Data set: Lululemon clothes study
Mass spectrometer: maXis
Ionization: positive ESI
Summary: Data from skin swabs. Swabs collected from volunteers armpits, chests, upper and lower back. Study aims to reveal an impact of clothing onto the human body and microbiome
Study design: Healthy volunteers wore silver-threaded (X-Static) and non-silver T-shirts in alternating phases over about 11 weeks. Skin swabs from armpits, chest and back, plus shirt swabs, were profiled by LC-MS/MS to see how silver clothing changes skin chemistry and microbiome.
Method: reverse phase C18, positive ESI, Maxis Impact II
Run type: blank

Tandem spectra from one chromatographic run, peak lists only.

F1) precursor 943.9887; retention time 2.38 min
strong (>30%): 943.990
medium (5-30%): 397.437 463.318 407.079 321.682 285.180 815.753 808.121 766.870 814.627 462.684 642.059 832.314 873.512 827.123 832.923 908.649 359.969

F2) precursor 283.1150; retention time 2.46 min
strong (>30%): 283.117
medium (5-30%): 265.141 281.139 187.072 179.144 241.017 213.133 179.101 232.098 259.032 107.087 141.092 233.069 184.106 209.076 195.177 267.159 125.097

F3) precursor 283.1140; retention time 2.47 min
strong (>30%): 283.115
medium (5-30%): 265.142 249.107 173.095 125.071 206.127 223.085 180.076 97.066 98.061 154.059 223.136 163.104 218.993
weak (<5%): 226.093 265.035 125.095 264.098 95.085 184.112 210.022 281.119 281.269 97.094 203.090 247.052 281.142

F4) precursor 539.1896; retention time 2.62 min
strong (>30%): 539.190
medium (5-30%): 527.480 307.158 295.113 151.038 239.125 175.030 507.117 318.045 416.502 294.086 189.043 211.071 308.157 392.663 457.131 286.094 321.127 440.124 450.445 281.138 312.110 313.127 186.033 295.149 185.080 471.437 288.018

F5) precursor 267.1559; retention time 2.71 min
strong (>30%): 267.155
medium (5-30%): 207.094 249.116 163.147 173.129 221.153 260.075 198.064 125.062 211.074 100.988
weak (<5%): 199.102

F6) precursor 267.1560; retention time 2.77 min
strong (>30%): 267.155 249.113
medium (5-30%): 177.063 250.123 121.061 170.077 189.074 221.112 243.876 157.082 178.061 251.012 257.103 249.050 149.084 123.041 251.166 212.137 252.184 187.077 219.105
weak (<5%): 262.760 123.081

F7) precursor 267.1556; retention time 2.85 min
strong (>30%): 267.155 159.080 231.143 235.184 258.097 222.122 155.019
medium (5-30%): 147.082 161.060 194.910 249.157 251.251 137.097 159.120 225.073 161.128 157.067 183.105 215.018 252.038 121.028 191.105 208.136 223.070 160.989 169.050 250.148

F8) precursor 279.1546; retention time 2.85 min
strong (>30%): 279.155 243.154 239.113 234.101
medium (5-30%): 261.107 232.091 267.090 114.062 260.110 125.095 261.155 215.076 134.013 198.067 231.116 264.075 265.141

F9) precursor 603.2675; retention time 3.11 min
strong (>30%): 415.165
medium (5-30%): 263.080 416.169 245.070 227.058 433.179 209.047
weak (<5%): 246.076 228.060 264.083 417.165 231.049 265.084 419.159 383.121 185.047 229.059 236.062 286.094 281.091 434.179 299.101 245.039 418.189 433.806 301.150 311.734 167.070

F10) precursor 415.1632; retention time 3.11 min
strong (>30%): 415.165 227.056 245.070 263.079 264.086
medium (5-30%): 246.067 209.048 161.065 307.159 273.129 269.119 281.089 207.028 233.082 193.123 311.154 315.066 389.069 413.258 241.103 283.156 365.004 153.086 379.175 179.040 228.064 331.097 295.188

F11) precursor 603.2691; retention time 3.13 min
strong (>30%): 415.164 269.096 433.181 224.178 263.080 167.070 227.065 237.039 325.159 346.110 277.090 402.172 149.077 173.063 494.177 161.055 256.069 395.225 569.234 297.110 416.169 417.141 441.148 425.127 395.130 418.216 494.262
medium (5-30%): 211.169

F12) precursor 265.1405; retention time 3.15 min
strong (>30%): 265.143
medium (5-30%): 179.184 249.141 249.109 177.164 249.066 191.103 213.130 173.063 167.113 229.134 197.115 209.115 217.126 145.061 221.079 211.065
weak (<5%): 215.234
